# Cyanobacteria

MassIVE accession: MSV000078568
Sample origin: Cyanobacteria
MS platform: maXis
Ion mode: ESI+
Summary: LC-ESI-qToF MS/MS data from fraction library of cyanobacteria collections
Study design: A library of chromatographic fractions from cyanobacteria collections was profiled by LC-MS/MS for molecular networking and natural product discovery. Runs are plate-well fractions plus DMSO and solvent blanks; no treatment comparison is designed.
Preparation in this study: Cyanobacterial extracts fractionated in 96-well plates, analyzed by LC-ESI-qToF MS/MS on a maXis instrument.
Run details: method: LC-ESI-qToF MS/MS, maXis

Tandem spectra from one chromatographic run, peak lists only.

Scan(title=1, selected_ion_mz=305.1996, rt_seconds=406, mz_array=[303.1184, 295.1160, 287.1963, 283.1575, 260.0971, 219.1718, 206.1669, 205.1279, 201.0746, 180.9484, 159.0142, 149.0944, 147.1178, 137.1312, 123.1106, 110.1122, 109.1037, 81.0926], intensity_array=[59, 65, 59, 100, 64, 75, 75, 65, 70, 61, 58, 80, 71, 94, 68, 72, 64, 61])

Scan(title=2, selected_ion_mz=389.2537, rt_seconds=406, mz_array=[386.2982, 386.2635, 372.3193, 351.1940, 345.2022, 325.0061, 323.2148, 318.2811, 299.1645, 283.1629, 262.1881, 245.1671, 209.1080, 206.1497, 178.1587, 167.0237, 162.9766, 141.0309], intensity_array=[38, 41, 38, 40, 100, 38, 70, 41, 39, 40, 42, 46, 39, 47, 37, 40, 39, 42])

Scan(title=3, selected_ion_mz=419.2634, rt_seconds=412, mz_array=[371.2059, 353.1949, 345.1918, 333.1691, 323.2204, 320.2343, 319.2152, 303.2262, 248.0737, 211.0565, 207.1681, 204.9282, 194.0887, 187.1503, 185.0867, 127.0346, 123.0111, 117.0648], intensity_array=[47, 52, 51, 84, 100, 48, 53, 58, 60, 49, 49, 52, 55, 46, 57, 49, 52, 46])

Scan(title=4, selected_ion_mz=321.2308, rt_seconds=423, mz_array=[319.2237, 313.1885, 312.3824, 302.8942, 298.3218, 287.1458, 279.1682, 273.0860, 249.1443, 243.2047, 231.0502, 222.1188, 221.1145, 208.9369, 207.1455, 187.0497, 180.1195, 177.1295], intensity_array=[100, 20, 21, 24, 21, 22, 18, 21, 18, 19, 19, 27, 96, 19, 21, 19, 19, 27])

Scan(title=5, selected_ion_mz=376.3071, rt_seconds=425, mz_array=[360.2186, 354.1436, 350.0764, 335.1785, 334.8871, 314.8748, 309.1808, 304.2330, 297.1715, 279.1916, 262.0757, 258.9532, 248.1634, 221.1863, 161.0944, 135.0797, 135.0496, 121.0984], intensity_array=[47, 50, 48, 47, 43, 41, 64, 41, 40, 100, 45, 40, 68, 44, 42, 42, 40, 56])

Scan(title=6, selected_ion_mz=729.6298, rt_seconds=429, mz_array=[727.4628, 723.8953, 614.3743, 561.6637, 532.8035, 519.0010, 454.7962, 425.2173, 377.3214, 376.3206, 375.8462, 375.2433, 365.1937, 298.1056, 289.1327, 246.1658, 217.0968, 189.0563], intensity_array=[13, 10, 10, 10, 11, 9, 9, 59, 31, 100, 9, 9, 11, 9, 9, 9, 9, 9])

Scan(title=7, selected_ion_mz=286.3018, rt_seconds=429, mz_array=[284.3311, 284.2095, 271.2444, 268.8731, 268.3050, 258.0829, 243.2269, 241.0002, 225.1679, 225.0753, 215.0927, 158.9644, 155.1060, 153.1194, 145.1021, 144.0873, 143.1094, 130.1623], intensity_array=[71, 44, 56, 46, 84, 66, 51, 46, 69, 51, 57, 47, 54, 44, 66, 52, 66, 100])

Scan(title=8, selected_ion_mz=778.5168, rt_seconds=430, mz_array=[666.4141, 539.2182, 427.2288, 426.2186, 425.2160, 425.0309, 423.2938, 423.0440, 376.3181, 375.2624, 374.8708, 357.9559, 350.8965, 331.1499, 300.0678, 277.9330, 144.0706, 138.0664], intensity_array=[8, 10, 12, 18, 100, 11, 9, 11, 57, 15, 9, 11, 10, 8, 8, 9, 9, 10])

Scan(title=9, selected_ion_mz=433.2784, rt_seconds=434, mz_array=[431.2647, 431.1783, 431.1494, 430.4223, 430.2930, 389.2003, 386.1945, 383.9526, 383.0561, 379.6939, 315.1492, 291.2049, 279.1508, 226.9508, 221.1382, 216.7501, 158.9587, 123.1126], intensity_array=[51, 67, 49, 49, 49, 60, 52, 55, 55, 51, 60, 50, 49, 100, 54, 48, 49, 48])

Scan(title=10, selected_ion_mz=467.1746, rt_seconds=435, mz_array=[465.3571, 465.2730, 464.2675, 443.0038, 432.3811, 428.3046, 418.6810, 409.9184, 383.0714, 379.3331, 369.2332, 359.0583, 309.1639, 290.3376, 289.2601, 285.1351, 177.1104, 155.0878], intensity_array=[100, 60, 52, 57, 78, 66, 59, 53, 52, 51, 54, 53, 53, 55, 55, 66, 50, 51])

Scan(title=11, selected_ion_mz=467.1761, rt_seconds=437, mz_array=[465.3018, 462.0688, 421.0793, 399.8941, 393.2038, 374.2181, 363.2494, 320.0974, 293.2003, 273.1507, 267.1265, 257.1033, 256.1445, 234.0818, 186.9351, 176.1556, 166.0909, 133.0902], intensity_array=[82, 65, 64, 70, 59, 58, 63, 63, 65, 58, 100, 59, 57, 64, 69, 67, 63, 69])

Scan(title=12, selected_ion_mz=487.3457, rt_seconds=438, mz_array=[454.1714, 449.3318, 441.1549, 435.4380, 420.1860, 401.1774, 376.8685, 376.1733, 375.3785, 373.1837, 372.8877, 360.8905, 350.9006, 321.1314, 313.3889, 284.0744, 263.1331, 170.0182], intensity_array=[73, 64, 65, 74, 68, 65, 69, 64, 81, 73, 74, 60, 100, 60, 81, 60, 61, 61])

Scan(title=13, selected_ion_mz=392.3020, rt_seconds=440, mz_array=[390.3295, 390.2705, 389.2733, 375.3095, 374.2986, 331.2284, 290.2088, 264.1955, 262.1732, 251.1872, 250.1784, 249.2084, 236.1613, 222.1823, 221.1734, 220.1684, 192.1356, 178.1214], intensity_array=[17, 37, 19, 19, 77, 16, 37, 17, 17, 22, 41, 19, 19, 16, 100, 17, 16, 22])

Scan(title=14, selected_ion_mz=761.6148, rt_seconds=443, mz_array=[507.3139, 467.0979, 411.3191, 402.2828, 394.3201, 393.3161, 393.2088, 392.3127, 389.2637, 375.3196, 374.2961, 276.1917, 262.1781, 250.1767, 221.1848, 220.1671, 184.0757, 152.0742], intensity_array=[7, 8, 7, 9, 10, 35, 7, 100, 10, 9, 15, 11, 11, 12, 18, 10, 7, 7])

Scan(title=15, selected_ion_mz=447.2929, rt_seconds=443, mz_array=[445.7743, 445.2023, 444.3529, 415.0290, 390.7145, 387.2718, 378.4470, 376.2934, 349.2322, 306.1102, 290.2503, 277.1697, 215.1069, 193.0368, 181.1038, 133.0676, 113.0557, 112.0211], intensity_array=[100, 71, 86, 67, 64, 65, 94, 71, 82, 74, 64, 67, 67, 76, 67, 80, 67, 76])

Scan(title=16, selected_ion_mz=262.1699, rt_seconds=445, mz_array=[260.1689, 249.1562, 244.0615, 238.2846, 229.0210, 226.1206, 223.1048, 219.0269, 208.1287, 206.2293, 198.1076, 197.0557, 192.9355, 192.1000, 190.0432, 179.9641, 163.1008, 95.0843], intensity_array=[87, 68, 64, 80, 68, 64, 100, 71, 89, 79, 72, 75, 71, 61, 80, 67, 61, 75])

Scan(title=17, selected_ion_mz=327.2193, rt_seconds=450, mz_array=[325.2119, 311.1247, 307.2633, 304.9695, 298.1571, 297.1030, 289.2589, 286.3065, 285.1684, 259.1038, 238.9835, 230.9628, 229.2057, 214.1245, 193.1974, 153.1278, 112.0212, 109.1066], intensity_array=[25, 16, 100, 17, 33, 16, 15, 17, 25, 18, 19, 15, 18, 15, 19, 15, 19, 19])

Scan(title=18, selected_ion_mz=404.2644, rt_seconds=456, mz_array=[402.2396, 379.4156, 374.1537, 372.1812, 357.4395, 349.1680, 335.2568, 327.2267, 275.2051, 257.1975, 250.1947, 244.1399, 234.0957, 225.1077, 209.1210, 171.0763, 114.0575, 97.1040], intensity_array=[100, 55, 66, 58, 59, 80, 84, 93, 55, 55, 55, 63, 54, 54, 56, 56, 78, 55])

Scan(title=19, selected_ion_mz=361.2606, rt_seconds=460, mz_array=[359.2563, 323.9662, 313.1777, 310.7380, 303.2337, 303.1870, 283.1293, 279.1513, 267.2202, 261.1481, 251.0453, 226.9481, 202.1145, 192.0341, 187.1124, 178.0816, 172.1217, 97.9944], intensity_array=[100, 59, 67, 59, 69, 60, 68, 65, 73, 60, 64, 76, 68, 73, 65, 81, 59, 61])

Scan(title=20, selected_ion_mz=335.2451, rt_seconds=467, mz_array=[333.2755, 333.2386, 333.2254, 333.2117, 329.2083, 311.1924, 293.1822, 284.1815, 237.1554, 223.1406, 208.1087, 205.1275, 197.1703, 189.1295, 172.1423, 161.1343, 147.0114, 114.0842], intensity_array=[44, 59, 50, 100, 50, 67, 96, 40, 40, 54, 49, 41, 44, 46, 47, 44, 40, 40])

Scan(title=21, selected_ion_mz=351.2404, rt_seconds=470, mz_array=[349.1601, 335.2907, 333.2366, 331.2218, 327.1645, 317.2873, 313.2022, 293.1530, 277.1727, 250.1461, 249.1466, 214.1939, 209.1426, 208.1416, 201.0772, 184.1103, 171.0032, 115.9949], intensity_array=[27, 51, 27, 28, 30, 26, 33, 27, 45, 44, 100, 25, 36, 32, 28, 25, 26, 31])

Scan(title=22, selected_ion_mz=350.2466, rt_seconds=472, mz_array=[335.2989, 334.2457, 333.2447, 313.2798, 313.1988, 304.2533, 283.2365, 265.1031, 261.2221, 249.1458, 248.1429, 239.2415, 237.2140, 209.1151, 171.8476, 161.1320, 150.1363, 149.0944], intensity_array=[17, 15, 27, 13, 24, 13, 15, 13, 16, 100, 15, 13, 14, 13, 14, 14, 18, 13])

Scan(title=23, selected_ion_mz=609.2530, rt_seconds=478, mz_array=[591.2562, 559.2345, 552.2504, 550.2603, 549.2523, 531.2335, 521.2454, 515.2573, 513.2372, 504.2551, 495.2611, 489.2378, 477.2165, 435.2095, 420.1574, 342.1222, 340.7871, 235.1400], intensity_array=[49, 72, 64, 100, 43, 45, 44, 67, 59, 95, 53, 43, 66, 43, 43, 45, 45, 44])

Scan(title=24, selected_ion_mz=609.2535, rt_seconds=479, mz_array=[592.2623, 591.2587, 559.2341, 550.2532, 549.2546, 531.2389, 517.2244, 503.2484, 500.2222, 499.2195, 488.2480, 486.2442, 486.2018, 477.2294, 476.2275, 475.2123, 463.2254, 305.1596], intensity_array=[39, 36, 42, 100, 50, 70, 26, 40, 21, 22, 22, 26, 21, 29, 21, 58, 28, 28])

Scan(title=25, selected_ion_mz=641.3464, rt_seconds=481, mz_array=[599.3444, 533.3439, 462.5184, 455.2447, 424.8905, 371.4167, 342.0924, 335.2503, 334.2466, 333.2376, 329.2317, 315.0963, 308.8563, 256.9544, 221.1116, 216.0766, 187.0359, 166.0730], intensity_array=[13, 13, 13, 14, 12, 16, 13, 13, 22, 100, 14, 12, 13, 16, 24, 14, 14, 12])

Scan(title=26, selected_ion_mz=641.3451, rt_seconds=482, mz_array=[594.8516, 561.7665, 457.1372, 404.1371, 376.3242, 364.6590, 334.2406, 333.2922, 333.2401, 332.9800, 319.1267, 289.2575, 283.2667, 281.1135, 262.2107, 250.0687, 200.9561, 153.9922], intensity_array=[5, 6, 5, 5, 4, 5, 26, 5, 100, 6, 5, 5, 6, 4, 5, 4, 4, 6])

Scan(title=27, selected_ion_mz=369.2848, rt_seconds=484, mz_array=[367.2058, 350.2693, 328.2341, 327.2277, 326.9067, 326.1515, 324.3101, 317.2803, 313.1751, 312.2554, 311.2082, 309.1680, 300.2186, 289.1794, 271.1714, 233.1148, 187.1505, 142.0276], intensity_array=[29, 28, 68, 100, 26, 25, 33, 26, 31, 25, 24, 29, 25, 31, 30, 29, 27, 27])

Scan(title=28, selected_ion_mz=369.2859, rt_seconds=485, mz_array=[367.2665, 367.2427, 361.7061, 346.2461, 345.2376, 329.2251, 328.2327, 327.2271, 311.1612, 304.2137, 303.2597, 294.1852, 221.1878, 189.1645, 184.1935, 181.1537, 163.1537, 153.0518], intensity_array=[10, 5, 5, 9, 17, 6, 34, 100, 5, 5, 8, 5, 5, 4, 5, 5, 5, 5])

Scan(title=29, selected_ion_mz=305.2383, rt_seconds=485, mz_array=[288.2388, 287.2340, 269.2195, 261.1854, 260.2413, 259.2409, 203.1806, 189.1918, 189.1599, 178.1647, 177.1602, 175.1454, 163.1471, 149.1300, 135.1141, 133.1013, 109.0989, 95.0831], intensity_array=[11, 19, 6, 6, 17, 100, 10, 5, 5, 5, 7, 9, 7, 7, 12, 5, 7, 10])

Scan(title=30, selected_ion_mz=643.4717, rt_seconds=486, mz_array=[641.3749, 640.2712, 555.2584, 360.1331, 343.2629, 343.1928, 342.1590, 337.2409, 335.2410, 334.2424, 333.2396, 309.2611, 278.1565, 226.0959, 224.0625, 213.1165, 116.0673, 97.8935], intensity_array=[3, 3, 3, 3, 4, 3, 6, 3, 4, 25, 100, 3, 3, 3, 3, 3, 3, 3])
